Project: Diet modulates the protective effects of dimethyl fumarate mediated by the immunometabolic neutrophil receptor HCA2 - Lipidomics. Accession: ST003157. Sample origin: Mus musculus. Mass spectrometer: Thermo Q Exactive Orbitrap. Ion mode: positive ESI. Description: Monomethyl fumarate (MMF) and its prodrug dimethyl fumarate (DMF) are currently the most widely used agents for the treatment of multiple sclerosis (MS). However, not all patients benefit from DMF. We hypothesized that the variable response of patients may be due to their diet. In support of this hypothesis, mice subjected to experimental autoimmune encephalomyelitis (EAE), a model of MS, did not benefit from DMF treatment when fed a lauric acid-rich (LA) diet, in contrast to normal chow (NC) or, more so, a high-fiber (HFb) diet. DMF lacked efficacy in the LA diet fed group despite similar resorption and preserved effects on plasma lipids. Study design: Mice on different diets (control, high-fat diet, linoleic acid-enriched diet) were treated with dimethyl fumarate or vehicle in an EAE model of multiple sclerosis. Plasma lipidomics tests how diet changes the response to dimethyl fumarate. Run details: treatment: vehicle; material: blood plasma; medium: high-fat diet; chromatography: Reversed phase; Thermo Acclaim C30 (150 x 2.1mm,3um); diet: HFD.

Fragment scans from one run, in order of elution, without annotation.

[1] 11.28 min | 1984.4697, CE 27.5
-----
mz:184.0742 ab:999
mz:502.3329 ab:505
mz:506.3649 ab:363
mz:1198.3793 ab:329
mz:198.0894 ab:243
mz:824.5489 ab:214
mz:1198.8759 ab:201
mz:805.5820 ab:176
mz:603.5377 ab:162
mz:1917.6182 ab:129
mz:1108.8269 ab:115
mz:566.1255 ab:100
mz:400.6559 ab:90
mz:237.7023 ab:80
-----

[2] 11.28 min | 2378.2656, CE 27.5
-----
mz:184.0739 ab:999
mz:625.5211 ab:514
mz:506.3615 ab:253
mz:502.3332 ab:242
mz:808.5854 ab:209
mz:198.0892 ab:189
mz:805.5802 ab:161
mz:1198.8705 ab:150
mz:749.5127 ab:146
mz:809.5853 ab:145
mz:603.5380 ab:141
mz:824.5446 ab:134
mz:626.5237 ab:114
mz:604.5481 ab:108
-----

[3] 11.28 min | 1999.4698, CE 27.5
-----
mz:625.5178 ab:999
mz:808.5823 ab:693
mz:749.5096 ab:619
mz:146.9821 ab:447
mz:649.5194 ab:322
mz:603.5386 ab:220
mz:809.5906 ab:184
mz:198.0889 ab:155
mz:626.5208 ab:137
mz:184.0739 ab:136
mz:750.5070 ab:122
mz:773.5093 ab:110
mz:1212.3007 ab:84
mz:940.0878 ab:71
-----

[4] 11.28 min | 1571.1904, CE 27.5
-----
mz:184.0740 ab:999
mz:786.6064 ab:45
-----

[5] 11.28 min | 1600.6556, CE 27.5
-----
mz:184.0739 ab:999
mz:185.0773 ab:121
mz:502.3304 ab:50
mz:198.0897 ab:45
mz:125.0000 ab:30
-----

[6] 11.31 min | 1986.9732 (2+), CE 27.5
-----
mz:808.5848 ab:999
mz:625.5186 ab:741
mz:749.5114 ab:629
mz:809.5883 ab:287
mz:626.5211 ab:189
mz:750.5145 ab:164
mz:603.5364 ab:154
mz:1594.1854 ab:57
mz:1595.1863 ab:44
mz:604.5395 ab:43
mz:810.5874 ab:33
mz:800.6174 ab:32
-----

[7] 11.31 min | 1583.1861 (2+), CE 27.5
-----
mz:808.5848 ab:999
mz:625.5187 ab:901
mz:749.5120 ab:679
mz:809.5872 ab:513
mz:786.6028 ab:417
mz:626.5238 ab:364
mz:750.5152 ab:307
mz:502.3296 ab:256
mz:603.5378 ab:239
mz:787.6061 ab:199
mz:506.3609 ab:102
mz:1191.3848 ab:77
mz:503.3350 ab:67
mz:604.5423 ab:66
-----

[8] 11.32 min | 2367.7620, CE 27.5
-----
mz:184.0738 ab:999
mz:625.5178 ab:683
mz:808.5804 ab:410
mz:749.5136 ab:315
mz:626.5256 ab:207
mz:809.5869 ab:173
mz:786.6018 ab:131
mz:198.0906 ab:99
mz:603.5420 ab:99
mz:619.4835 ab:89
mz:538.7988 ab:82
mz:287.7061 ab:80
mz:269.0717 ab:62
mz:195.6311 ab:60
-----

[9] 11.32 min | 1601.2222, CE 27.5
-----
mz:184.0737 ab:999
mz:502.3328 ab:210
mz:506.3638 ab:135
mz:185.0769 ab:129
mz:198.0892 ab:102
mz:503.3349 ab:102
mz:603.5328 ab:58
mz:146.9819 ab:57
mz:893.3279 ab:49
mz:186.0776 ab:49
mz:831.7413 ab:48
mz:1474.7213 ab:45
mz:993.4922 ab:42
mz:800.9813 ab:42
-----

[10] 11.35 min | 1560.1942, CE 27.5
-----
mz:184.0739 ab:999
mz:185.0763 ab:62
mz:538.9017 ab:48
mz:809.5967 ab:47
mz:1097.1818 ab:46
mz:275.4015 ab:43
mz:415.1456 ab:41
mz:416.6678 ab:40
mz:255.6755 ab:37
mz:485.9302 ab:36
mz:281.6318 ab:35
mz:198.0880 ab:34
-----

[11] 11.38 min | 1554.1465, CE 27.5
-----
mz:184.0739 ab:999
mz:786.6019 ab:50
mz:125.0003 ab:31
-----

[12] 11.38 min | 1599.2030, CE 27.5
-----
mz:184.0739 ab:999
mz:146.9823 ab:110
mz:625.5199 ab:103
mz:185.0775 ab:81
mz:626.5203 ab:72
mz:749.5148 ab:56
mz:808.5866 ab:43
mz:809.5905 ab:41
mz:750.5222 ab:37
mz:198.0892 ab:33
mz:603.5407 ab:33
mz:627.5287 ab:32
-----

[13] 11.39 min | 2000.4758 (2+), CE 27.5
-----
mz:808.5844 ab:999
mz:625.5182 ab:762
mz:749.5114 ab:589
mz:809.5881 ab:344
mz:626.5229 ab:265
mz:603.5384 ab:206
mz:750.5199 ab:205
mz:649.5189 ab:203
mz:832.5875 ab:200
mz:773.5084 ab:131
mz:810.5895 ab:107
mz:833.5891 ab:84
mz:1595.1781 ab:69
mz:604.5402 ab:62
-----

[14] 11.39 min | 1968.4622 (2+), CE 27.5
-----
mz:808.5836 ab:999
mz:749.5121 ab:587
mz:625.5148 ab:534
mz:809.5880 ab:521
mz:786.5965 ab:385
mz:626.5258 ab:274
mz:603.5396 ab:236
mz:750.5238 ab:175
mz:787.6071 ab:168
mz:3597.6064 ab:128
mz:1594.1615 ab:123
mz:2078.6567 ab:122
mz:3131.9331 ab:117
mz:751.5384 ab:107
-----

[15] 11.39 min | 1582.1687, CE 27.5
-----
mz:184.0738 ab:999
mz:625.5198 ab:539
mz:146.9821 ab:426
mz:749.5142 ab:265
mz:808.5851 ab:260
mz:603.5336 ab:148
mz:750.5148 ab:126
mz:626.5200 ab:124
mz:1077.8213 ab:118
mz:613.5180 ab:102
mz:439.1008 ab:93
mz:223.6997 ab:72
mz:152.6895 ab:63
mz:121.7054 ab:56
-----

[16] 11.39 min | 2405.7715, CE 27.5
-----
mz:625.5170 ab:999
mz:749.5095 ab:742
mz:808.5855 ab:735
mz:626.5173 ab:494
mz:809.5894 ab:346
mz:750.5168 ab:225
mz:603.5405 ab:179
mz:198.0889 ab:171
mz:184.0742 ab:168
mz:810.5978 ab:161
mz:649.5161 ab:158
mz:1647.3616 ab:150
mz:702.3350 ab:138
mz:790.6700 ab:137
-----

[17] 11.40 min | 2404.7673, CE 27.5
-----
mz:625.5179 ab:999
mz:808.5881 ab:692
mz:749.5147 ab:522
mz:626.5211 ab:450
mz:809.5856 ab:415
mz:603.5408 ab:206
mz:750.5221 ab:198
mz:184.0733 ab:185
mz:198.0892 ab:145
mz:751.5271 ab:99
mz:720.3050 ab:99
mz:604.5428 ab:94
mz:649.5172 ab:93
mz:421.3880 ab:84
-----

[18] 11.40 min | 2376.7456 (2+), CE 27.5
-----
mz:808.5852 ab:999
mz:749.5138 ab:498
mz:809.5887 ab:498
mz:625.5210 ab:362
mz:750.5159 ab:224
mz:2684.6377 ab:216
mz:603.5391 ab:211
mz:2932.9524 ab:210
mz:3077.7253 ab:190
mz:810.5927 ab:188
mz:955.5443 ab:170
mz:1810.2473 ab:167
mz:1579.1775 ab:163
mz:453.0653 ab:155
-----

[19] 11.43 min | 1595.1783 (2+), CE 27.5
-----
mz:625.5185 ab:999
mz:808.5849 ab:981
mz:749.5117 ab:751
mz:809.5882 ab:692
mz:626.5222 ab:498
mz:750.5150 ab:431
mz:603.5366 ab:198
mz:604.5381 ab:118
mz:1595.1954 ab:40
mz:465.2377 ab:38
-----

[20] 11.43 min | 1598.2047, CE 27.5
-----
mz:184.0739 ab:999
mz:625.5187 ab:202
mz:146.9822 ab:147
mz:626.5218 ab:101
mz:749.5108 ab:89
mz:185.0775 ab:86
mz:808.5835 ab:81
mz:627.5261 ab:55
mz:603.5383 ab:55
mz:750.5148 ab:52
mz:809.5911 ab:52
mz:810.5965 ab:38
mz:124.9995 ab:36
mz:604.5436 ab:31
-----

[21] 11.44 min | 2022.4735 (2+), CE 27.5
-----
mz:808.5855 ab:999
mz:625.5182 ab:693
mz:749.5114 ab:630
mz:809.5886 ab:506
mz:626.5253 ab:244
mz:750.5166 ab:230
mz:603.5378 ab:96
mz:751.5192 ab:72
mz:810.5914 ab:65
mz:1595.1943 ab:60
mz:1594.1790 ab:57
mz:2473.2512 ab:52
mz:1357.3851 ab:47
mz:2238.4067 ab:45
-----

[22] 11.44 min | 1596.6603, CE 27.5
-----
mz:184.0739 ab:999
mz:146.9822 ab:380
mz:625.5182 ab:327
mz:626.5222 ab:325
mz:809.5892 ab:178
mz:750.5147 ab:170
mz:749.5113 ab:158
mz:627.5248 ab:155
mz:808.5867 ab:123
mz:810.5956 ab:98
mz:751.5184 ab:86
mz:604.5393 ab:85
mz:603.5367 ab:82
mz:198.0895 ab:46
-----

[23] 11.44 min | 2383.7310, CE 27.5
-----
mz:625.5199 ab:999
mz:808.5853 ab:670
mz:749.5118 ab:570
mz:626.5219 ab:390
mz:184.0740 ab:360
mz:809.5946 ab:349
mz:750.5172 ab:247
mz:603.5433 ab:219
mz:751.5135 ab:110
mz:627.5236 ab:109
mz:810.5953 ab:100
mz:1601.4092 ab:95
mz:1780.5107 ab:94
mz:604.5414 ab:90
-----

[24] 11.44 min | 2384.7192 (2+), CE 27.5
-----
mz:808.5859 ab:999
mz:625.5173 ab:624
mz:749.5086 ab:573
mz:809.5884 ab:448
mz:626.5247 ab:353
mz:750.5179 ab:216
mz:810.5895 ab:149
mz:603.5388 ab:140
mz:3547.5608 ab:105
mz:751.5244 ab:95
mz:2627.0320 ab:94
mz:553.8654 ab:82
mz:589.4773 ab:73
mz:381.1772 ab:72
-----

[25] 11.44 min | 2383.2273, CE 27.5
-----
mz:625.5194 ab:999
mz:808.5918 ab:719
mz:749.5131 ab:622
mz:626.5211 ab:527
mz:809.5893 ab:478
mz:184.0740 ab:460
mz:750.5211 ab:318
mz:603.5391 ab:297
mz:627.5308 ab:173
mz:810.5925 ab:144
mz:751.5258 ab:134
mz:1160.0841 ab:126
mz:1005.9232 ab:117
mz:198.0888 ab:109
-----

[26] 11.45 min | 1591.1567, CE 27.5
-----
mz:184.0733 ab:999
mz:625.5264 ab:555
mz:795.4643 ab:551
mz:808.5742 ab:519
mz:146.9819 ab:511
mz:507.0675 ab:503
mz:715.0061 ab:474
mz:686.6086 ab:472
mz:712.2751 ab:446
mz:507.1343 ab:439
mz:507.3289 ab:428
mz:507.4470 ab:426
mz:263.5318 ab:398
mz:497.7208 ab:392
-----

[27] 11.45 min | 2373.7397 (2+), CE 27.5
-----
mz:808.5754 ab:999
mz:809.5952 ab:740
mz:625.5207 ab:485
mz:749.5090 ab:407
mz:2849.5215 ab:375
mz:1602.5543 ab:331
mz:4179.3257 ab:304
mz:626.5246 ab:301
mz:507.2372 ab:282
mz:581.6565 ab:207
mz:416.3083 ab:201
-----

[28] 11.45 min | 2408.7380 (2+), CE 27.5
-----
mz:808.5898 ab:999
mz:809.5903 ab:636
mz:625.5241 ab:623
mz:626.5185 ab:370
mz:749.5142 ab:341
mz:750.5216 ab:300
mz:1440.5994 ab:275
mz:843.8298 ab:271
mz:1200.7124 ab:257
mz:400.4373 ab:195
mz:396.9083 ab:191
-----

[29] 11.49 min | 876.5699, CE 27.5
-----
mz:146.9822 ab:999
mz:625.5186 ab:898
mz:749.5114 ab:385
mz:86.0967 ab:327
mz:808.5853 ab:246
mz:603.5363 ab:238
mz:465.2407 ab:43
-----

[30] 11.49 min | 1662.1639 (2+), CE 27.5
-----
mz:808.5856 ab:999
mz:625.5191 ab:709
mz:749.5132 ab:549
mz:603.5374 ab:107
mz:1594.1674 ab:63
mz:1669.7190 ab:62
mz:626.5205 ab:52
mz:2851.4744 ab:52
mz:2631.9346 ab:51
mz:1686.7665 ab:51
mz:1512.1674 ab:44
mz:2170.5093 ab:43
mz:618.1992 ab:38
mz:365.0647 ab:37
-----

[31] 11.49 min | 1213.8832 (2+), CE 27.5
-----
mz:625.5191 ab:999
mz:808.5855 ab:816
mz:749.5126 ab:784
mz:649.5166 ab:732
mz:626.5233 ab:443
mz:832.5819 ab:394
mz:773.5104 ab:349
mz:750.5140 ab:267
mz:809.5916 ab:220
mz:603.5361 ab:177
mz:650.5229 ab:176
mz:774.5131 ab:129
mz:661.3547 ab:95
mz:990.5972 ab:95
-----

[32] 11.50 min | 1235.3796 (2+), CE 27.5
-----
mz:808.5850 ab:999
mz:625.5186 ab:887
mz:749.5116 ab:609
mz:809.5895 ab:367
mz:626.5203 ab:305
mz:750.5175 ab:202
mz:603.5366 ab:175
mz:604.5411 ab:70
mz:1244.4609 ab:46
mz:198.0902 ab:43
mz:857.5225 ab:40
mz:1304.0245 ab:40
mz:455.5421 ab:32
mz:522.8417 ab:32
-----

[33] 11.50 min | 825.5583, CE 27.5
-----
mz:184.0740 ab:999
mz:185.0777 ab:116
mz:86.0968 ab:73
mz:162.9563 ab:70
mz:91.9509 ab:49
-----

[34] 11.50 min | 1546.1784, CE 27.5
-----
mz:184.0739 ab:999
mz:1135.4738 ab:64
mz:628.7464 ab:64
mz:1536.9731 ab:59
mz:534.8007 ab:59
mz:1216.8375 ab:53
mz:861.8325 ab:49
mz:1201.7704 ab:49
mz:1284.5767 ab:49
mz:1307.7753 ab:49
mz:625.5201 ab:48
mz:831.7792 ab:46
mz:250.1610 ab:33
-----

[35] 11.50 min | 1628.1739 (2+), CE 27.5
-----
mz:808.5851 ab:999
mz:625.5165 ab:742
mz:749.5136 ab:646
mz:809.5764 ab:308
mz:603.5365 ab:157
mz:750.5151 ab:118
mz:626.5253 ab:115
mz:2180.9783 ab:95
mz:604.5406 ab:81
mz:351.5926 ab:80
mz:510.8416 ab:73
mz:518.4156 ab:73
mz:426.9683 ab:66
-----

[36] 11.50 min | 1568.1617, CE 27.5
-----
mz:625.5129 ab:999
mz:184.0739 ab:961
mz:146.9819 ab:943
mz:808.5842 ab:572
mz:599.5046 ab:500
mz:749.5155 ab:448
mz:782.5592 ab:346
mz:1177.6000 ab:302
mz:630.8204 ab:293
mz:198.0902 ab:280
mz:591.9056 ab:252
mz:443.8625 ab:222
mz:416.8790 ab:213
mz:288.4373 ab:193
-----

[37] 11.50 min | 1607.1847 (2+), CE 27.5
-----
mz:808.5822 ab:999
mz:625.5179 ab:904
mz:749.5057 ab:549
mz:809.5918 ab:480
mz:649.5212 ab:358
mz:832.5881 ab:354
mz:750.5203 ab:326
mz:626.5289 ab:326
mz:1931.7052 ab:160
mz:1928.5787 ab:155
mz:1092.4292 ab:154
mz:1818.5916 ab:146
mz:668.0706 ab:122
mz:603.0676 ab:112
-----

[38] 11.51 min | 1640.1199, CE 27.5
-----
mz:625.5208 ab:999
mz:146.9822 ab:760
mz:749.5069 ab:639
mz:808.5876 ab:440
mz:603.5360 ab:239
mz:1615.2371 ab:187
mz:701.9559 ab:157
mz:420.1748 ab:143
mz:345.7311 ab:126
mz:370.7437 ab:122
mz:368.6197 ab:117
mz:214.8320 ab:109
mz:168.1030 ab:96
-----

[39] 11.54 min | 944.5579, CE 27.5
-----
mz:146.9822 ab:999
mz:625.5184 ab:955
mz:749.5106 ab:445
mz:808.5892 ab:350
mz:86.0966 ab:348
mz:91.9504 ab:224
mz:603.5304 ab:177
mz:325.9670 ab:77
mz:928.7130 ab:60
-----

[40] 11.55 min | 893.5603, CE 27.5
-----
mz:146.9821 ab:999
mz:625.5195 ab:824
mz:91.9501 ab:518
mz:749.5165 ab:450
mz:808.5786 ab:361
mz:86.0967 ab:333
mz:710.5801 ab:308
mz:603.5330 ab:204
mz:528.7063 ab:80
mz:331.3195 ab:65
mz:194.0854 ab:60
-----

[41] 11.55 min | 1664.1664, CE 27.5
-----
mz:626.5204 ab:999
mz:146.9823 ab:959
mz:625.5181 ab:817
mz:750.5147 ab:660
mz:808.5837 ab:624
mz:809.5862 ab:510
mz:749.5108 ab:401
mz:604.5456 ab:318
mz:1093.4592 ab:293
mz:603.5350 ab:280
mz:1291.3403 ab:260
mz:958.7827 ab:253
mz:748.5892 ab:250
mz:751.5225 ab:247
-----

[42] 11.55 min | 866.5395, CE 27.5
-----
mz:146.9821 ab:999
mz:625.5173 ab:885
mz:86.0967 ab:445
mz:749.5045 ab:353
mz:808.5847 ab:296
mz:603.5347 ab:269
mz:184.0738 ab:208
mz:91.9485 ab:192
mz:91.9544 ab:179
mz:436.8328 ab:103
mz:397.8410 ab:98
mz:196.0735 ab:95
mz:162.8062 ab:91
-----

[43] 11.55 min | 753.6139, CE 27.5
-----
mz:184.0740 ab:999
mz:91.9510 ab:122
-----

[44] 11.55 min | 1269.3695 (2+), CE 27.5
-----
mz:808.5862 ab:999
mz:625.5156 ab:834
mz:749.5103 ab:636
mz:809.5900 ab:439
mz:626.5248 ab:250
mz:2188.9224 ab:144
mz:235.8181 ab:85
mz:188.0612 ab:84
mz:189.1275 ab:82
-----

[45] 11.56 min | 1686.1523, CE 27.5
-----
mz:625.5184 ab:999
mz:146.9821 ab:951
mz:649.5125 ab:617
mz:1674.8524 ab:567
mz:642.7052 ab:560
mz:488.0740 ab:559
mz:293.5510 ab:414
mz:388.4001 ab:409
mz:258.3398 ab:408
mz:188.5834 ab:300
-----

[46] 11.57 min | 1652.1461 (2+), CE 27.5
-----
mz:808.5943 ab:999
mz:625.5169 ab:689
mz:749.5165 ab:527
mz:2910.1926 ab:375
mz:649.5280 ab:301
mz:1126.7510 ab:281
mz:835.3041 ab:277
mz:460.8247 ab:263
mz:626.5141 ab:249
mz:399.3242 ab:242
mz:609.4512 ab:232
mz:526.4694 ab:215
mz:302.8995 ab:194
mz:231.5458 ab:179
-----

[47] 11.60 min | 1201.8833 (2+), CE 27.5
-----
mz:625.5176 ab:999
mz:808.5842 ab:714
mz:749.5093 ab:597
mz:809.5942 ab:279
mz:626.5203 ab:264
mz:750.5197 ab:210
mz:603.5400 ab:201
mz:604.5349 ab:92
mz:465.2418 ab:66
mz:1175.0327 ab:65
mz:601.3400 ab:63
mz:742.3984 ab:62
mz:302.7834 ab:59
mz:217.7705 ab:38
-----

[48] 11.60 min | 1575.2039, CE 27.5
-----
mz:184.0739 ab:999
mz:625.5186 ab:369
mz:146.9822 ab:278
mz:626.5214 ab:225
mz:808.5802 ab:172
mz:185.0767 ab:142
mz:749.5117 ab:133
mz:809.5881 ab:117
mz:750.5172 ab:89
mz:603.5379 ab:86
mz:604.5435 ab:78
mz:824.3043 ab:48
mz:965.6212 ab:47
mz:1547.4045 ab:46
-----

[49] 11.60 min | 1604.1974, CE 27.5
-----
mz:676.5360 ab:999
mz:184.0742 ab:966
mz:675.5370 ab:929
mz:146.9816 ab:871
mz:625.5195 ab:714
mz:759.5350 ab:543
mz:818.6071 ab:466
mz:800.5309 ab:439
mz:677.5395 ab:307
mz:1256.0060 ab:287
mz:305.6061 ab:221
mz:277.2037 ab:215
mz:389.6299 ab:210
mz:150.4828 ab:145
-----

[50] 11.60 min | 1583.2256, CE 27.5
-----
mz:184.0739 ab:999
mz:185.0770 ab:80
mz:625.5235 ab:67
mz:146.9821 ab:67
mz:809.6033 ab:48
mz:808.5949 ab:43
mz:186.0778 ab:34
-----

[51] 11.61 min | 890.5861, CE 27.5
-----
mz:91.9534 ab:999
mz:146.9823 ab:926
mz:625.5136 ab:433
mz:184.0744 ab:431
mz:749.5040 ab:322
mz:808.5743 ab:282
mz:86.0964 ab:270
mz:530.6231 ab:249
mz:805.3687 ab:238
mz:540.7401 ab:224
mz:560.2140 ab:221
mz:359.9360 ab:209
mz:374.7691 ab:209
mz:466.1439 ab:204
-----

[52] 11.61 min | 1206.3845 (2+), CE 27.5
-----
mz:625.5259 ab:999
mz:675.5447 ab:856
mz:184.0738 ab:815
mz:788.5279 ab:731
mz:808.5921 ab:548
mz:479.5626 ab:462
mz:382.0612 ab:451
mz:416.2511 ab:415
mz:249.7221 ab:393
mz:215.2505 ab:304
-----

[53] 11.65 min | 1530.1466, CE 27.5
-----
mz:184.0738 ab:999
mz:786.5998 ab:40
mz:125.0005 ab:37
-----

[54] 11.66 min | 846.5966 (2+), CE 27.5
-----
mz:184.0738 ab:999
mz:663.5353 ab:375
mz:787.5366 ab:162
mz:146.9821 ab:104
mz:641.5543 ab:35
-----

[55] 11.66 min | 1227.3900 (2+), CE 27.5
-----
mz:625.5233 ab:999
mz:675.5383 ab:859
mz:749.5139 ab:655
mz:626.5247 ab:621
mz:676.5424 ab:579
mz:808.5871 ab:555
mz:809.5881 ab:383
mz:858.5863 ab:344
mz:799.5253 ab:321
mz:750.5186 ab:309
mz:859.6130 ab:300
mz:651.5336 ab:287
mz:834.5969 ab:256
mz:775.5310 ab:208
-----

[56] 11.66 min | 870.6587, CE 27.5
-----
mz:184.0739 ab:999
mz:91.9489 ab:190
mz:91.9552 ab:73
mz:153.0786 ab:40
mz:304.0079 ab:35
mz:788.5384 ab:34
mz:426.9254 ab:32
mz:86.0963 ab:32
mz:506.9623 ab:31
-----

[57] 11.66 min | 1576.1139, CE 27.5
-----
mz:184.0740 ab:999
mz:649.5281 ab:413
mz:146.9823 ab:235
mz:626.5278 ab:235
mz:670.0735 ab:223
mz:1279.9637 ab:218
mz:943.4363 ab:215
mz:185.0786 ab:206
mz:677.2627 ab:192
mz:378.7744 ab:185
mz:439.5133 ab:159
mz:348.6441 ab:152
mz:347.9555 ab:146
mz:221.2003 ab:126
-----

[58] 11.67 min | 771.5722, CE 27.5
-----
mz:184.0739 ab:999
mz:185.0781 ab:77
mz:91.9533 ab:51
mz:86.0969 ab:50
mz:630.5549 ab:49
mz:146.9820 ab:47
mz:91.9480 ab:31
-----

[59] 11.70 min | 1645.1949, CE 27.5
-----
mz:675.5356 ab:999
mz:146.9822 ab:741
mz:625.5184 ab:586
mz:676.5361 ab:523
mz:799.5312 ab:404
mz:749.5140 ab:350
mz:184.0739 ab:331
mz:800.5342 ab:254
mz:858.6028 ab:222
mz:626.5242 ab:221
mz:808.5883 ab:217
mz:651.5327 ab:210
mz:603.5407 ab:165
mz:750.5208 ab:150
-----

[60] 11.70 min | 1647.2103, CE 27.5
-----
mz:184.0739 ab:999
mz:651.5336 ab:338
mz:146.9822 ab:232
mz:652.5382 ab:178
mz:675.5336 ab:150
mz:775.5248 ab:125
mz:834.6027 ab:106
mz:676.5402 ab:86
mz:835.6008 ab:86
mz:629.5494 ab:77
mz:198.0893 ab:64
mz:776.5337 ab:62
mz:630.5562 ab:50
mz:185.0767 ab:44
-----
